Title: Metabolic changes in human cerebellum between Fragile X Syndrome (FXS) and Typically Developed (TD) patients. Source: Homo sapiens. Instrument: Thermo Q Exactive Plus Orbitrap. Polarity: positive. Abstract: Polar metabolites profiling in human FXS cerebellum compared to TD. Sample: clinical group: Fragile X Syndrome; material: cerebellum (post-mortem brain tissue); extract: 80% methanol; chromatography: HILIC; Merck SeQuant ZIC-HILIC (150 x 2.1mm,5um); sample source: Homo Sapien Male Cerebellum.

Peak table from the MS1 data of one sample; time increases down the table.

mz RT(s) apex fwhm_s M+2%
113.112 216 3.1e4 42 -
200.165 216 2.2e4 38 -
270.155 216 2.2e4 13 -
138.066 216 2.1e4 28 -
116.071 217 1.3e5 13 -
294.227 217 2.1e4 15 -
195.088 217 1.9e4 44 -
155.047 217 1.8e4 35 -
209.154 217 1.8e4 12 -
233.149 218 5.8e4 41 -
88.073 218 3.8e4 7 -
796.540 218 3.3e4 67 -
206.083 220 2.7e4 81 -
417.314 220 2.4e4 15 -
117.066 220 2.4e4 73 -
256.263 220 1.9e4 20 -
173.165 221 2.2e4 23 -
242.284 221 1.7e4 20 -
121.040 223 7.3e4 15 -
134.081 223 3.4e4 40 -
212.081 223 2.8e4 44 -
304.300 223 2.3e4 78 -
193.122 223 2.3e4 10 -
307.997 223 2.1e4 40 -
141.102 223 2.1e4 10 -
667.642 223 1.8e4 9 -
198.128 223 1.7e4 7 -
319.284 223 1.5e4 12 -
286.103 224 3.2e4 13 -
138.091 224 2.6e4 12 -
512.415 224 2.5e4 38 -
141.983 224 2.4e4 45 -
153.091 224 2.2e4 13 -
118.069 224 2.1e4 42 -
272.138 224 1.9e4 13 -
198.112 224 1.9e4 15 -
176.143 224 1.8e4 13 -
170.081 226 1.6e5 13 -
107.967 226 2.9e4 116 -
158.992 226 2.2e4 12 -
639.610 226 2.1e4 19 -
208.133 226 2.0e4 25 -
212.033 226 1.8e4 9 -
154.061 227 4.2e4 19 -
74.095 227 3.4e4 9 -
162.907 227 3.2e4 135 -
297.058 227 2.7e4 127 -
229.235 227 2.3e4 9 -
669.621 227 2.1e4 34 -
532.410 227 2.0e4 15 -
445.164 227 1.9e4 26 -
209.069 227 1.8e4 18 -
466.410 227 1.7e4 9 -
152.071 229 3.3e4 22 -
100.051 229 2.3e4 31 -
533.387 229 2.0e4 15 -
87.056 229 1.9e4 13 -
183.102 229 1.8e4 19 -
184.170 229 1.5e4 10 -
384.221 230 2.4e4 12 -
240.142 230 1.9e4 19 -
219.185 230 1.8e4 37 -
681.483 230 1.6e4 15 -
377.229 232 2.8e4 28 -
231.134 232 2.6e4 102 -
97.040 232 2.6e4 16 -
174.112 232 2.1e4 16 -
271.074 233 1.4e5 18 -
708.484 233 9.7e4 126 -
124.087 233 5.5e4 25 -
113.104 233 2.9e4 22 -
253.118 233 2.8e4 26 -
186.196 233 2.3e4 63 -
228.171 233 1.9e4 12 -
212.105 235 7.2e4 97 -
168.065 235 4.4e4 15 -
113.112 235 3.0e4 25 -
209.102 235 2.9e4 23 -
150.055 235 2.5e4 12 -
137.025 235 2.5e4 29 -
201.160 235 2.3e4 38 -
302.196 235 2.2e4 15 -
119.126 235 1.8e4 22 -
382.041 236 6.5e4 18 -
149.060 236 2.7e4 26 -
297.242 236 2.4e4 72 -
280.096 236 2.3e4 13 -
233.158 237 3.3e4 23 -
126.991 237 2.6e4 37 -
684.202 237 2.2e4 41 -
278.211 237 2.2e4 38 -
160.116 237 1.8e4 9 -
312.130 239 6.6e4 18 -
151.061 239 6.5e4 20 -
152.107 239 2.4e4 12 -
142.142 239 2.3e4 41 -
154.912 239 2.0e4 9 -
219.174 239 1.8e4 18 -
145.986 240 3.8e4 34 -
536.165 240 3.2e4 53 -
133.101 240 2.1e4 44 -
144.065 240 1.6e4 12 -
283.104 242 3.9e4 18 -
247.144 242 3.2e4 15 -
522.597 242 1.9e4 37 -
143.082 243 1.0e5 16 -
242.113 243 2.7e4 25 -
300.202 243 2.2e4 48 -
154.123 243 2.1e4 15 -
107.049 243 1.9e4 23 -
163.123 243 1.9e4 16 -
155.107 243 1.8e4 18 -
269.161 245 6.9e4 23 -
236.092 245 2.3e4 9 -
286.212 245 2.2e4 26 -
113.104 246 3.5e4 98 -
229.235 246 2.3e4 26 -
138.066 246 2.0e4 15 -
124.087 248 5.4e4 15 -
129.066 248 2.5e4 18 -
304.300 248 2.4e4 31 -
182.190 248 2.4e4 22 -
758.220 248 2.2e4 6 -
198.128 248 2.0e4 18 -
138.091 248 1.9e4 9 -
230.175 248 1.8e4 13 -
236.073 249 3.2e4 47 -
171.186 249 3.1e4 20 -
89.073 249 2.8e4 57 -
100.040 249 2.1e4 16 -
225.123 249 2.1e4 47 -
188.107 249 2.0e4 18 -
128.954 251 8.7e4 133 -
137.025 251 3.0e4 16 -
328.295 251 2.1e4 19 -
489.359 251 1.6e4 18 -
510.436 251 1.4e4 12 -
137.046 252 1.6e5 15 -
296.135 252 8.0e4 13 -
124.087 252 5.8e4 10 -
105.111 252 2.5e4 13 -
532.410 252 2.3e4 25 -
227.164 252 2.0e4 19 -
174.112 252 2.0e4 12 -
132.089 252 1.9e4 13 -
219.134 254 1.2e5 28 -
190.126 254 2.9e4 37 -
144.158 254 2.1e4 25 -
100.051 254 1.4e4 16 -
176.038 255 2.9e4 13 -
185.184 255 2.0e4 40 -
82.066 255 1.8e4 15 -
158.992 257 2.7e4 34 -
167.107 257 1.9e4 7 -
200.165 257 1.8e4 9 -
191.048 258 1.5e5 16 -
302.196 258 2.2e4 15 -
127.073 258 1.9e4 20 -
258.110 258 1.9e4 15 -
753.518 259 2.9e4 51 -
240.142 259 2.1e4 23 -
209.069 259 1.9e4 19 -
201.123 259 1.9e4 22 -
260.160 261 5.8e4 19 -
223.108 261 4.3e4 15 -
229.064 261 3.5e4 13 -
212.081 261 3.0e4 42 -
242.223 261 2.9e4 25 -
112.051 261 2.5e4 10 -
193.122 261 2.5e4 53 -
98.985 261 2.3e4 32 -
245.149 261 2.2e4 32 -
294.227 261 1.9e4 10 -
124.076 262 2.6e4 26 -
556.441 262 2.3e4 45 -
256.263 262 2.2e4 16 -
164.136 262 2.1e4 13 -
350.326 262 2.1e4 29 -
227.175 262 1.9e4 16 -
166.097 262 1.9e4 32 -
128.082 262 1.7e4 15 -
182.118 262 1.5e4 19 -
212.104 264 7.3e4 37 -
247.111 264 6.3e4 22 -
272.138 264 1.7e4 10 -
250.927 265 2.6e4 13 -
154.913 265 2.5e4 18 -
165.102 265 1.9e4 31 -
215.139 267 1.5e5 38 -
137.059 267 3.7e4 9 -
188.092 267 3.4e4 63 -
88.080 267 3.1e4 10 -
223.119 267 3.0e4 20 -
246.145 267 2.1e4 10 -
168.102 267 2.0e4 32 -
153.139 267 1.8e4 15 -
87.045 267 1.5e4 13 -
137.065 268 7.8e4 13 -
532.384 268 7.0e4 121 -
124.087 268 5.0e4 16 -
126.066 268 2.3e4 28 -
214.180 268 2.3e4 91 -
357.146 268 2.0e4 31 -
364.341 268 1.9e4 13 -
242.100 270 1.1e5 18 -
271.092 270 5.5e4 13 -
310.176 270 5.5e4 18 -
160.901 270 3.6e4 41 -
134.081 270 3.0e4 18 -
290.269 270 2.5e4 31 -
377.228 270 2.0e4 13 -
150.007 271 3.1e4 154 -
210.134 271 2.3e4 7 -
202.107 273 1.2e5 20 -
88.079 273 6.7e4 25 -
171.157 273 2.7e4 22 -
444.331 273 2.5e4 16 -
219.174 273 2.3e4 44 -
265.176 273 2.2e4 13 -
384.221 273 1.9e4 16 -
97.040 273 1.8e4 12 -
184.097 274 5.9e4 20 -
90.055 274 2.2e4 31 -
221.115 274 2.1e4 15 -
246.134 274 2.0e4 9 -
149.096 274 1.9e4 12 -
165.139 274 1.8e4 15 -
114.077 276 1.0e5 12 -
114.052 276 8.3e4 10 -
121.040 276 3.7e4 41 -
198.185 276 2.4e4 60 -
137.025 276 2.4e4 12 -
212.033 276 2.3e4 13 -
118.069 276 2.2e4 13 -
172.112 277 3.9e4 69 -
657.234 277 3.6e4 38 -
158.030 277 3.2e4 6 -
134.081 277 3.2e4 6 -
120.066 277 2.7e4 67 -
155.047 277 2.1e4 12 -
153.091 277 1.8e4 23 -
119.086 278 1.4e5 42 -
235.973 278 4.6e4 10 -
131.997 278 3.9e4 35 -
86.072 278 3.5e4 12 -
140.082 278 2.8e4 101 -
533.387 278 2.8e4 66 -
308.279 278 2.6e4 35 -
155.093 278 2.5e4 6 -
176.092 278 2.1e4 13 -
222.149 278 1.9e4 13 -
152.022 280 1.2e5 16 -
228.122 280 6.6e4 13 -
144.066 280 5.2e4 15 -
258.170 280 4.1e4 17 -
134.081 280 3.3e4 12 -
249.107 280 3.1e4 7 -
200.237 280 2.9e4 38 -
392.287 280 2.7e4 184 -
188.107 280 2.5e4 15 -
242.175 280 2.2e4 29 -
158.093 281 5.4e4 12 -
259.049 281 4.4e4 10 -
119.126 281 3.3e4 12 -
380.336 281 2.6e4 29 -
180.159 281 2.1e4 13 -
155.107 281 1.6e4 16 -
370.233 283 2.4e4 19 -
265.104 283 2.2e4 50 -
137.052 283 2.2e4 9 -
132.089 283 2.0e4 12 -
172.156 283 1.9e4 15 -
218.139 284 1.5e5 16 -
124.087 284 4.6e4 15 -
115.050 284 3.1e4 10 -
150.091 284 2.7e4 18 -
168.113 284 2.3e4 18 -
171.076 286 9.2e4 19 -
307.948 286 3.2e4 91 -
227.175 286 2.8e4 13 -
156.158 286 2.8e4 19 -
328.295 286 2.7e4 19 -
245.149 286 2.5e4 10 -
201.160 286 2.2e4 29 -
278.248 286 2.2e4 17 -
154.123 286 2.1e4 20 -
107.061 286 2.0e4 10 -
167.084 287 3.8e4 12 -
263.032 287 2.8e4 12 -
149.060 289 9.4e4 12 -
210.050 289 7.4e4 13 -
298.114 289 7.4e4 15 -
304.059 289 7.4e4 12 -
131.049 289 7.2e4 15 -
144.081 289 5.0e4 12 -
178.006 289 4.6e4 13 -
134.081 289 3.4e4 10 -
100.051 289 1.9e4 12 -
174.149 289 1.8e4 13 -
159.157 289 1.7e4 16 -
143.082 290 7.3e4 15 -
107.049 290 5.3e4 13 -
219.033 290 5.2e4 12 -
128.071 290 4.5e4 48 -
209.069 290 4.3e4 13 -
190.086 290 4.0e4 13 -
207.113 290 3.6e4 7 -
236.073 290 3.4e4 83 -
306.054 290 3.1e4 9 -
187.131 290 2.1e4 12 -
140.143 290 1.9e4 15 -
278.211 290 1.9e4 23 -
241.154 292 1.5e5 25 -
118.065 292 1.3e5 15 -
212.085 292 9.1e4 82 -
212.105 292 7.4e4 28 -
212.105 292 6.3e4 45 -
235.080 292 5.4e4 19 -
193.095 292 4.5e4 13 -
180.032 292 3.5e4 12 -
300.195 292 3.2e4 10 -
211.200 292 2.9e4 15 -
212.109 292 2.9e4 44 -
87.056 292 2.6e4 16 -
89.073 292 2.5e4 22 -
257.153 293 1.2e5 19 -
255.145 293 6.6e4 18 -
445.164 293 4.1e4 16 -
144.065 293 3.4e4 7 -
126.091 293 2.5e4 18 -
230.175 293 2.1e4 12 -
164.136 293 2.1e4 18 -
164.107 293 1.9e4 15 -
175.108 294 9.3e4 23 -
173.165 294 2.7e4 76 -
214.180 294 2.5e4 19 -
202.144 294 2.2e4 18 -
166.123 294 2.0e4 10 -
124.087 296 4.3e4 7 -
160.901 296 2.8e4 13 -
96.064 296 2.8e4 23 -
126.103 296 2.6e4 56 -
240.142 296 2.4e4 20 -
193.122 296 2.0e4 12 -
126.066 297 5.4e4 15 -
128.143 297 3.4e4 80 -
154.134 297 3.3e4 19 -
195.088 297 2.1e4 16 -
158.081 299 9.4e4 19 -
144.066 299 4.5e4 19 -
610.183 299 3.1e4 25 -
147.065 299 2.9e4 22 -
237.196 299 2.1e4 12 -
182.009 300 3.0e4 88 -
171.142 300 2.9e4 19 -
107.967 300 2.6e4 10 -
681.483 300 2.5e4 17 -
140.082 300 2.1e4 9 -
186.149 302 4.1e4 96 -
202.992 302 2.6e4 12 -
208.064 303 1.0e5 17 -
133.134 303 5.9e4 95 -
353.207 303 3.9e4 154 -
73.077 303 3.8e4 15 -
307.997 303 3.0e4 83 -
265.104 303 3.0e4 79 -
97.040 303 2.5e4 17 -
110.035 305 1.4e5 13 -
224.114 305 9.9e4 12 -
169.097 305 7.5e4 22 -
275.018 305 6.3e4 12 -
94.040 305 3.9e4 15 -
196.984 305 3.8e4 13 -
199.011 305 3.1e4 39 -
156.102 305 2.5e4 117 -
89.073 305 2.2e4 36 -
183.101 306 1.4e5 16 -
119.035 306 1.3e5 10 -
273.084 306 1.2e5 10 -
236.150 306 9.1e4 17 -
158.093 306 6.2e4 13 -
311.040 306 5.7e4 13 -
124.087 306 5.4e4 9 -
167.107 306 4.8e4 15 -
264.085 306 3.3e4 25 -
192.138 306 3.1e4 53 -
150.091 306 3.0e4 96 -
390.348 306 2.9e4 10 -
121.040 306 2.8e4 48 -
81.070 306 2.7e4 31 -
294.227 306 2.7e4 13 -
119.126 306 2.6e4 44 -
258.953 306 2.6e4 12 -
75.056 306 2.6e4 26 -
186.008 306 2.2e4 20 -
175.999 306 2.2e4 15 -
225.146 308 1.3e5 20 -
200.054 308 1.3e5 15 -
200.128 308 6.5e4 34 -
251.992 308 6.1e4 15 -
